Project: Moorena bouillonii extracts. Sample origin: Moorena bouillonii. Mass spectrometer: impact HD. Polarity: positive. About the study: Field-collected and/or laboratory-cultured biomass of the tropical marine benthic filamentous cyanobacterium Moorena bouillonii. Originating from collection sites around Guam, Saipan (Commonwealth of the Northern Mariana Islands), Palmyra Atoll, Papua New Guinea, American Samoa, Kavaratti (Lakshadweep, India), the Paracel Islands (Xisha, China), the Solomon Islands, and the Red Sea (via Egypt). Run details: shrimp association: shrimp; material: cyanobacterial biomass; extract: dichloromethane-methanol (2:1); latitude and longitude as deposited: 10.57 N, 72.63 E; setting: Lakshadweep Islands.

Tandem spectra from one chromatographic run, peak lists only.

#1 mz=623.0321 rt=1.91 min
#	mz	norm. int.
1	269.9233	378
2	287.9357	393
3	289.9309	568
4	291.9263	431
5	331.9436	1109
6	351.9510	743
7	353.9467	408
8	393.9633	1994
9	413.9707	1224
10	415.9672	1127
11	455.9821	1926
12	457.9786	505
13	475.9892	2123
14	477.9854	3470
15	540.0038	9056
16	541.0068	1069
17	558.0144	2961
18	623.0315	10000

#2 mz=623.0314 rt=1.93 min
#	mz	norm. int.
1	269.9233	431
2	289.9307	634
3	290.9148	436
4	331.9432	1230
5	351.9516	804
6	353.9480	453
7	373.9563	418
8	393.9635	2159
9	413.9709	1300
10	415.9669	1328
11	455.9828	1965
12	457.9784	637
13	475.9894	2109
14	477.9853	3613
15	540.0042	9247
16	541.0065	939
17	558.0148	3031
18	623.0317	10000

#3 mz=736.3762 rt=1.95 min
#	mz	norm. int.
1	99.0150	1812
2	164.0853	9194
3	165.0877	1041
4	262.1291	1323
5	263.1304	244
6	290.1259	10000
7	291.1288	1659
8	292.1334	320
9	403.2162	1383
10	404.2157	213
11	417.2320	1604
12	418.2321	555
13	622.0314	309
14	644.0148	254

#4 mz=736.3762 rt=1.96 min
#	mz	norm. int.
1	99.0149	1826
2	100.0177	260
3	164.0851	10000
4	165.0882	760
5	262.1297	1482
6	263.1332	289
7	290.1267	8628
8	291.1287	1848
9	403.2202	1071
10	404.2209	349
11	417.2315	1464
12	418.2380	468
13	622.0272	206

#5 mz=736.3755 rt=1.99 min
#	mz	norm. int.
1	99.0148	1750
2	164.0850	10000
3	165.0878	1190
4	262.1304	1152
5	290.1264	8467
6	291.1296	1669
7	403.2164	1626
8	404.2198	314
9	417.2323	1087
10	418.2362	296

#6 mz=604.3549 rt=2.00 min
#	mz	norm. int.
1	156.0804	5806
2	238.1274	1986
3	264.1415	638
4	282.1567	5991
5	309.1514	552
6	367.2105	4082
7	462.2494	930
8	604.3560	10000

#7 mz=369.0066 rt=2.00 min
#	mz	norm. int.
1	99.0145	6982
2	100.0824	569
3	114.0639	5693
4	128.0811	4260
5	135.0559	1138
6	142.0625	3306
7	151.0891	624
8	156.0784	1742
9	164.0850	10000
10	165.0875	1571
11	192.0819	2133
12	268.2487	741
13	290.1248	508
14	297.9722	535
15	308.9813	617
16	320.1377	748
17	334.1484	905
18	367.2424	460

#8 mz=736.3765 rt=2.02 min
#	mz	norm. int.
1	99.0149	2035
2	164.0852	10000
3	165.0885	1216
4	262.1302	1248
5	290.1265	8750
6	291.1294	1490
7	403.2169	1931
8	404.2202	615
9	417.2322	615

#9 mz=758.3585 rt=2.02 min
#	mz	norm. int.
1	224.1455	721
2	312.1133	704
3	379.1922	389
4	438.1736	400
5	469.2194	456
6	470.2216	811
7	622.0350	541
8	739.9624	383
9	758.3594	10000

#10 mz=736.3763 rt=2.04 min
#	mz	norm. int.
1	99.0144	1909
2	164.0851	10000
3	165.0884	1242
4	262.1293	1127
5	263.1319	252
6	290.1266	7773
7	291.1290	1447
8	403.2159	2341
9	404.2180	593
10	417.2328	416

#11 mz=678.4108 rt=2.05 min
#	mz	norm. int.
1	121.0397	294
2	216.0815	899
3	218.1392	261
4	248.1487	1372
5	249.1542	413
6	278.1393	255
7	342.1984	1394
8	343.2000	580
9	374.2228	2676
10	375.2267	510
11	533.2953	1060
12	534.3005	316
13	547.3102	1357
14	548.3143	665
15	565.3260	1296
16	566.3267	364
17	622.0349	328
18	678.4097	10000

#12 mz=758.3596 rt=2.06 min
#	mz	norm. int.
1	217.1548	579
2	224.1485	572
3	276.1489	579
4	312.1208	530
5	469.2193	635
6	622.0300	949
7	758.3595	10000

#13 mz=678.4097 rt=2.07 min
#	mz	norm. int.
1	163.0932	183
2	216.0829	367
3	216.1191	284
4	248.1473	3198
5	249.1507	329
6	278.1378	514
7	342.1951	1307
8	343.1945	265
9	374.2227	3320
10	375.2228	633
11	533.2949	1010
12	534.3022	448
13	547.3126	1647
14	548.3120	510
15	565.3237	1619
16	566.3243	667
17	676.3917	342
18	678.4099	10000

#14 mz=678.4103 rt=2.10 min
#	mz	norm. int.
1	216.1182	290
2	248.1478	2214
3	249.1510	385
4	278.1377	370
5	342.1947	1359
6	343.1979	274
7	372.2062	202
8	374.2220	3787
9	375.2266	698
10	533.2950	936
11	534.3012	355
12	547.3138	1555
13	548.3145	518
14	549.3222	159
15	565.3227	1595
16	566.3259	392
17	676.3942	369
18	678.4094	10000

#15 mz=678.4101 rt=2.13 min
#	mz	norm. int.
1	216.1192	159
2	248.1473	2476
3	249.1502	377
4	256.1548	151
5	278.1386	417
6	342.1953	1312
7	343.1990	240
8	372.2070	192
9	374.2227	3279
10	375.2270	711
11	533.2956	892
12	534.2982	266
13	547.3124	1512
14	548.3155	526
15	565.3232	1287
16	566.3263	490
17	676.3925	271
18	678.4099	10000

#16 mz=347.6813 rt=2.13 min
#	mz	norm. int.
1	86.0652	10000
2	121.0396	2264
3	121.0751	1871
4	138.0004	1572
5	156.0109	1305
6	163.0895	2217
7	164.0856	2327
8	174.0262	1321
9	178.0353	3916
10	196.0454	3806
11	214.0580	1840
12	261.1264	2280
13	266.1130	2201
14	267.1204	2091
15	275.1238	2170
16	340.1517	1399
17	343.1642	2422
18	346.1708	1305

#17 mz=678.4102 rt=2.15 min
#	mz	norm. int.
1	121.0383	186
2	216.1190	230
3	248.1471	2405
4	249.1507	321
5	278.1391	467
6	342.1956	1382
7	343.1976	334
8	372.2077	167
9	374.2230	3655
10	375.2261	823
11	533.2972	975
12	534.3020	343
13	547.3134	1600
14	548.3158	445
15	565.3243	1514
16	566.3267	579
17	676.3948	331
18	678.4104	10000

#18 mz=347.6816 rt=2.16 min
#	mz	norm. int.
1	86.0654	10000
2	87.0689	1572
3	105.0405	2478
4	121.0389	4136
5	121.0743	3691
6	156.0111	2563
7	164.0860	3640
8	178.0330	4033
9	196.0459	4734
10	214.0567	5298
11	215.0643	1726
12	232.0716	2068
13	252.1158	2922
14	266.1135	4170
15	274.1285	2068
16	275.1222	2239
17	335.1495	1641
18	343.1662	3127

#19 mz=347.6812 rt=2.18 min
#	mz	norm. int.
1	86.0656	10000
2	105.0422	1259
3	121.0365	7124
4	121.0744	1659
5	137.9962	1216
6	156.0080	1187
7	164.0856	2661
8	178.0329	3306
9	196.0450	1888
10	214.0575	5435
11	228.0831	1345
12	232.0720	1416
13	233.0817	1245
14	252.1136	1288
15	261.1195	1245
16	266.1164	6738
17	275.1220	1316
18	343.1617	3792

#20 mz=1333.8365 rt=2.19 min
#	mz	norm. int.
1	676.3964	363
2	678.4098	10000
3	679.4129	4084
4	680.4165	1067

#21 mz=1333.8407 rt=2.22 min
#	mz	norm. int.
1	678.4106	10000
2	679.4120	4531
3	680.4171	1272
4	681.4301	293

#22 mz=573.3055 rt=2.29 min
#	mz	norm. int.
1	86.0647	231
2	153.1013	249
3	238.2010	596
4	266.1973	901
5	288.1817	247
6	308.0885	211
7	351.2535	433
8	352.2545	185
9	373.2382	528
10	377.1901	610
11	378.1938	151
12	444.3123	269
13	471.3267	1820
14	472.3307	739
15	511.3031	307
16	529.3157	1443
17	530.3192	243
18	573.3069	10000

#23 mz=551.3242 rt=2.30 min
#	mz	norm. int.
1	86.0653	344
2	153.1047	10000
3	154.1085	1107
4	169.0212	704
5	197.0201	387
6	210.1675	591
7	238.1649	2015
8	238.2001	2544
9	239.1672	567
10	239.2057	560
11	266.1978	2996
12	267.2028	467
13	268.0969	963
14	269.1014	238
15	286.1130	249
16	438.2345	421
17	523.3273	283
18	551.3261	624

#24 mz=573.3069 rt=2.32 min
#	mz	norm. int.
1	86.0648	138
2	153.1052	220
3	238.2016	597
4	266.1980	679
5	288.1823	142
6	308.0939	282
7	319.2224	193
8	351.2545	671
9	373.2398	345
10	377.1904	544
11	378.1947	135
12	444.3148	241
13	471.3263	1467
14	472.3295	491
15	511.3064	287
16	529.3177	856
17	530.3170	334
18	573.3068	10000

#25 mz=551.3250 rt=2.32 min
#	mz	norm. int.
1	153.1046	10000
2	154.1081	1051
3	168.0795	203
4	169.0208	787
5	197.0198	339
6	210.1677	388
7	238.1644	1984
8	238.2006	2888
9	239.1661	309
10	239.2041	428
11	266.1974	2961
12	267.2015	489
13	268.0981	786
14	438.2378	334
15	523.3288	213
16	551.3220	471

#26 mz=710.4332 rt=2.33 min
#	mz	norm. int.
1	114.0645	1111
2	142.0632	4160
3	164.0859	3115
4	248.1118	5132
5	276.1102	7764
6	277.1157	1111
7	305.1749	1377
8	333.1693	780
9	344.1326	857
10	374.2227	1076
11	389.2000	4910
12	390.1985	745
13	496.2764	745
14	565.3190	821
15	579.3397	1907
16	580.3243	826
17	597.3473	1204
18	710.4398	10000

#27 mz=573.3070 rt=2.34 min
#	mz	norm. int.
1	153.1044	188
2	238.2007	598
3	266.1981	814
4	267.2010	129
5	288.1809	159
6	308.0927	257
7	351.2549	514
8	352.2598	145
9	373.2380	425
10	377.1905	593
11	378.1927	129
12	444.3141	297
13	471.3260	1636
14	472.3298	451
15	511.3041	237
16	529.3158	951
17	530.3171	333
18	573.3073	10000

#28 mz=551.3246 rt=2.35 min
#	mz	norm. int.
1	153.1046	10000
2	154.1079	1235
3	168.0803	242
4	169.0217	793
5	197.0197	339
6	210.1678	419
7	238.1650	1813
8	238.2009	2593
9	239.1690	319
10	239.2046	484
11	266.1980	3008
12	267.2016	596
13	268.0981	794
14	438.2361	337
15	523.3296	218
16	551.3247	521

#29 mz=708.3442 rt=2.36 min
#	mz	norm. int.
1	114.0638	2939
2	142.0615	10000
3	164.0847	5327
4	192.0817	1539
5	248.1136	7529
6	249.1183	1272
7	276.1094	9434
8	277.1178	2380
9	305.1743	2106
10	320.1363	1936
11	344.1387	1333
12	374.2209	1181
13	389.2012	7671
14	390.2049	2252
15	496.2775	1545
16	573.3043	2039
17	579.3420	2465
18	580.3000	1296

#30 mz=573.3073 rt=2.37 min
#	mz	norm. int.
1	86.0656	164
2	153.1048	266
3	238.2011	666
4	266.1980	864
5	267.2011	173
6	288.1801	183
7	308.0928	236
8	351.2556	569
9	373.2396	399
10	377.1899	607
11	378.1938	166
12	444.3147	290
13	471.3267	1793
14	472.3295	417
15	511.3043	224
16	529.3159	961
17	530.3196	338
18	573.3067	10000

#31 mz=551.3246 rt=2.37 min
#	mz	norm. int.
1	153.1045	10000
2	154.1080	1018
3	168.0806	231
4	169.0216	777
5	197.0195	316
6	210.1676	358
7	238.1644	1700
8	238.2009	2373
9	239.1677	322
10	239.2037	396
11	266.1976	2766
12	267.2008	573
13	268.0978	717
14	438.2367	241
15	523.3279	229
16	551.3242	478

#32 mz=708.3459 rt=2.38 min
#	mz	norm. int.
1	114.0641	3130
2	142.0621	10000
3	143.0649	1057
4	164.0854	5952
5	192.0820	1121
6	248.1142	8188
7	249.1185	1318
8	276.1093	9897
9	277.1125	1808
10	305.1746	1492
11	320.1305	2412
12	333.1680	984
13	344.1370	1249
14	389.1991	8940
15	390.2011	2046
16	573.3028	1721
17	579.3344	1259
18	580.3008	1871

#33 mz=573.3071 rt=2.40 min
#	mz	norm. int.
1	86.0654	140
2	153.1043	266
3	238.2007	721
4	239.2044	132
5	266.1979	848
6	288.1812	194
7	308.0927	199
8	319.2253	171
9	351.2553	568
10	373.2387	471
11	377.1898	567
12	444.3159	421
13	471.3268	1875
14	472.3308	560
15	511.3061	238
16	529.3167	1039
17	530.3190	345
18	573.3069	10000

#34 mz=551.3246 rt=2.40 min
#	mz	norm. int.
1	153.1043	10000
2	154.1076	1279
3	168.0808	234
4	169.0212	750
5	197.0190	312
6	210.1669	406
7	238.1646	1715
8	238.2007	2306
9	239.1669	288
10	239.2037	408
11	266.1976	2817
12	267.2012	493
13	268.0973	735
14	438.2345	253
15	523.3257	244
16	551.3240	458

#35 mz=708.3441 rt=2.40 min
#	mz	norm. int.
1	114.0640	3130
2	142.0623	10000
3	164.0855	5986
4	192.0832	1643
5	220.0788	1748
6	248.1135	7363
7	249.1170	936
8	276.1101	9775
9	277.1119	1511
10	305.1757	2286
11	320.1321	1583
12	344.1405	737
13	389.1981	6299
14	390.2029	2413
15	406.2518	715
16	496.2782	1067
17	579.3428	1109
18	580.3358	750

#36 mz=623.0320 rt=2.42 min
#	mz	norm. int.
1	287.9356	448
2	289.9306	673
3	291.9267	415
4	331.9437	1186
5	351.9510	884
6	353.9464	453
7	373.9573	402
8	393.9633	2045
9	413.9701	1379
10	415.9668	1242
11	455.9824	1795
12	457.9792	567
13	475.9901	2185
14	477.9858	3768
15	540.0042	8840
16	541.0072	959
17	558.0153	2807
18	623.0320	10000

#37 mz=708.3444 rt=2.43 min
#	mz	norm. int.
1	114.0641	3318
2	142.0623	8779
3	164.0858	7466
4	192.0837	1283
5	248.1129	9746
6	249.1179	1298
7	276.1107	10000
8	277.1127	2135
9	305.1754	3257
10	320.1327	2849
11	344.1380	2089
12	374.2233	1037
13	389.1999	9771
14	390.2022	2595
15	406.2531	1114
16	433.2245	891
17	496.2678	1037
18	580.2990	1229

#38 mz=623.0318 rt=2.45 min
#	mz	norm. int.
1	289.9308	638
2	290.9158	390
3	331.9438	1050
4	351.9509	789
5	373.9576	399
6	393.9633	2003
7	395.9586	427
8	413.9705	1245
9	415.9662	1148
10	455.9832	1738
11	457.9782	564
12	475.9894	1919
13	477.9855	3060
14	478.9833	386
15	540.0042	8389
16	541.0052	986
17	558.0151	2786
18	623.0319	10000

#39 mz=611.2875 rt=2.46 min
#	mz	norm. int.
1	100.0824	457
2	224.1462	591
3	307.1294	193
4	326.1821	211
5	465.2215	534
6	466.2288	437
7	493.2493	252
8	494.2617	614
9	537.2547	375
10	538.2543	2421
11	539.2609	740
12	551.2700	278
13	565.2827	889
14	566.2808	473
15	567.2943	3394
16	568.2987	552
17	569.2986	465
18	611.2865	10000

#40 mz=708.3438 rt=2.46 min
#	mz	norm. int.
1	114.0629	2186
2	142.0620	8154
3	143.0646	1112
4	164.0857	7480
5	165.0892	1208
6	248.1141	7812
7	249.1149	1609
8	276.1087	10000
9	277.1116	1556
10	305.1758	1771
11	306.1770	1127
12	320.1286	1616
13	326.1269	1727
14	344.1385	1957
15	389.1999	8882
16	390.2037	2290
17	496.2751	1164
18	573.3058	1505

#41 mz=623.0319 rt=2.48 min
#	mz	norm. int.
1	269.9239	406
2	287.9348	460
3	289.9309	671
4	331.9439	1142
5	333.9401	414
6	351.9514	739
7	393.9644	1998
8	395.9601	400
9	413.9717	1260
10	415.9669	1083
11	455.9831	1829
12	457.9790	535
13	475.9891	2084
14	477.9851	3613
15	540.0042	9165
16	541.0062	1023
17	558.0145	2991
18	623.0316	10000

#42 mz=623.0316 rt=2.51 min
#	mz	norm. int.
1	269.9229	433
2	289.9309	709
3	291.9261	463
4	329.9480	415
5	331.9436	1133
6	351.9513	808
7	393.9632	2289
8	413.9705	1449
9	415.9665	1334
10	455.9826	1989
11	457.9780	559
12	475.9895	2034
13	477.9848	3670
14	478.9852	438
15	540.0034	9226
16	541.0062	1115
17	558.0150	3283
18	623.0316	10000

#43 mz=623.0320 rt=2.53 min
#	mz	norm. int.
1	269.9234	437
2	289.9308	667
3	290.9149	433
4	331.9445	1086
5	351.9516	783
6	373.9564	384
7	393.9639	1899
8	413.9710	1291
9	415.9671	1214
10	455.9840	1693
11	457.9783	577
12	475.9904	1966
13	477.9852	3462
14	478.9850	419
15	540.0043	8783
16	541.0071	988
17	558.0155	2740
18	623.0313	10000

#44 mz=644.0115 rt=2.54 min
#	mz	norm. int.
1	100.0834	911
2	152.0489	259
3	156.1149	660
4	164.0853	1934
5	165.0898	556
6	210.1315	340
7	224.1475	10000
8	225.1510	830
9	290.1299	764
10	291.1309	536
11	355.2534	417
12	602.0278	502
13	641.2989	378
14	644.0098	1625

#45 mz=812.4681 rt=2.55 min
#	mz	norm. int.
1	100.0814	1381
2	116.0435	1285
3	128.0807	1821
4	156.0797	6572
5	182.0439	1138
6	213.1413	2224
7	242.1590	4810
8	243.1609	1534
9	331.1364	1219
10	359.1349	3025
11	360.1385	1278
12	369.2666	10000
13	370.2706	2585
14	444.1887	5376
15	454.3216	1138
16	571.2939	3354
17	572.3000	1469
18	812.4726	1439

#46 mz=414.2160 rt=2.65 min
#	mz	norm. int.
1	126.0093	358
2	166.0455	353
3	168.0271	463
4	169.0349	1106
5	170.0428	369
6	182.0427	1164
7	222.0811	406
8	360.2258	2822
9	361.2289	1058
10	396.2023	10000
11	397.2104	2001
12	398.2021	4155
13	399.2032	732

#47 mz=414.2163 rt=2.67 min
#	mz	norm. int.
1	81.0383	392
2	126.0110	593
3	164.0307	363
4	168.0263	446
5	169.0336	1625
6	170.0431	455
7	182.0420	1123
8	208.0658	293
9	222.0778	1003
10	236.0945	319
11	250.1127	354
12	360.2270	2834
13	361.2297	612
14	396.2055	10000
15	397.2070	2944
16	398.2021	3342
17	399.2016	443
18	414.2136	837

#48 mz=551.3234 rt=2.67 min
#	mz	norm. int.
1	153.1042	10000
2	154.1080	1105
3	184.1522	336
4	210.1678	207
5	238.1641	1310
6	238.2008	2247
7	239.2032	386
8	266.1978	3167
9	267.2051	517
10	268.1007	438
11	440.2599	234
12	494.0002	262
13	525.3455	404

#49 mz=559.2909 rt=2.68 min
#	mz	norm. int.
1	252.1827	234
2	265.1067	268
3	308.0908	265
4	363.1736	299
5	430.2996	237
6	457.3103	234
7	458.3177	227
8	515.3030	2903
9	516.3016	1877
10	517.2969	495
11	559.2898	10000

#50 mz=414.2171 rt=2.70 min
#	mz	norm. int.
1	81.0405	296
2	126.0104	970
3	164.0284	423
4	168.0279	550
5	169.0347	1617
6	170.0409	532
7	182.0429	1793
8	183.0480	267
9	222.0776	1377
10	236.0944	554
11	360.2275	3181
12	361.2296	593
13	362.2293	312
14	396.2052	10000
15	397.2092	3076
16	398.2024	4028
17	399.2019	914
18	414.2165	502

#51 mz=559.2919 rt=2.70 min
#	mz	norm. int.
1	153.1041	128
2	242.1592	164
3	292.1772	208
4	328.1858	116
5	359.2270	141
6	363.1833	159
7	364.1788	171
8	430.3031	312
9	457.3085	265
10	458.3140	123
11	515.3002	4209
12	516.3039	1296
13	517.3075	401
14	559.2910	10000

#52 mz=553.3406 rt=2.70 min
#	mz	norm. int.
1	97.0347	264
2	153.1047	10000
3	154.1074	1508
4	203.0626	210
5	210.1670	620
6	214.1630	210
7	238.1656	974
8	238.2014	3428
9	239.2048	353
10	266.1982	3706
11	267.2017	900
12	525.3491	430
13	551.3167	218
14	553.3360	544

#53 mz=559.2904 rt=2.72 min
#	mz	norm. int.
1	100.0832	458
2	214.1632	269
3	264.1021	130
4	267.1998	130
5	292.1807	106
6	308.0992	285
7	329.1885	115
8	337.2401	102
9	359.2214	169
10	363.1736	275
11	430.2963	313
12	431.3025	101
13	457.3076	261
14	458.3142	169
15	515.3007	3643
16	516.3001	1166
17	517.3063	190
18	559.2905	10000

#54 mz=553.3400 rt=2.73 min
#	mz	norm. int.
1	111.0526	202
2	153.1044	10000
3	154.1089	864
4	169.0203	277
5	203.0661	206
6	210.1650	827
7	214.1627	215
8	238.1644	1353
9	238.2002	2874
10	239.2047	356
11	266.1976	4548
12	267.2009	714
13	288.1253	323
14	440.2504	285
15	525.3464	282
16	553.3416	313

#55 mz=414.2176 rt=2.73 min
#	mz	norm. int.
1	81.0386	306
2	93.0392	324
3	126.0103	720
4	144.0565	315
5	168.0252	432
6	169.0366	1072
7	170.0423	374
8	182.0419	1467
9	188.9958	495
10	222.0755	725
11	301.1257	365
12	338.1582	302
13	360.2270	3210
14	361.2305	775
15	396.2043	10000
16	397.2080	2000
17	398.2056	3137
18	399.2040	748

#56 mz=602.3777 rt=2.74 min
#	mz	norm. int.
1	120.0185	247
2	196.1525	199
3	224.1470	333
4	246.1339	253
5	262.1287	2491
6	363.2190	407
7	376.1998	1566
8	377.1999	267
9	478.2893	273
10	602.3760	10000

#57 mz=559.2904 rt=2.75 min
#	mz	norm. int.
1	100.0832	1542
2	214.1626	1613
3	215.1664	356
4	224.1803	248
5	242.1602	1243
6	243.1610	388
7	264.0967	181
8	308.0903	194
9	359.2202	191
10	430.2931	183
11	431.3055	178
12	457.3086	382
13	458.3166	243
14	515.2982	3259
15	516.3065	1217
16	517.2941	173
17	559.2903	10000

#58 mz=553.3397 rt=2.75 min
#	mz	norm. int.
1	100.0821	1479
2	111.0544	233
3	153.1044	10000
4	154.1083	889
5	210.1662	430
6	214.1622	1506
7	238.1646	1331
8	238.2017	2605
9	239.1678	236
10	239.2040	771
11	242.1588	562
12	266.1980	4033
13	267.2001	701
14	268.0976	485
15	288.1237	291
16	440.2490	249
17	525.3414	569
18	553.3395	386

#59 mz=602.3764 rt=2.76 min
#	mz	norm. int.
1	121.0157	187
2	210.1273	184
3	224.1481	446
4	225.1551	366
5	246.1288	361
6	262.1275	2235
7	263.1280	205
8	264.1324	269
9	363.2183	225
10	376.1991	822
11	478.2889	425
12	558.0131	182
13	559.0240	174
14	602.3785	10000

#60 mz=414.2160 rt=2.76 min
#	mz	norm. int.
1	125.0044	262
2	126.0120	713
3	168.0265	626
4	169.0331	1283
5	170.0397	496
6	182.0435	1206
7	210.0783	262
8	222.0765	535
9	223.0842	430
10	238.1119	381
11	360.2256	2524
12	361.2331	360
13	362.2299	318
14	396.2055	10000
15	397.2100	2303
16	398.2024	3999
17	399.1994	461
18	414.2146	524
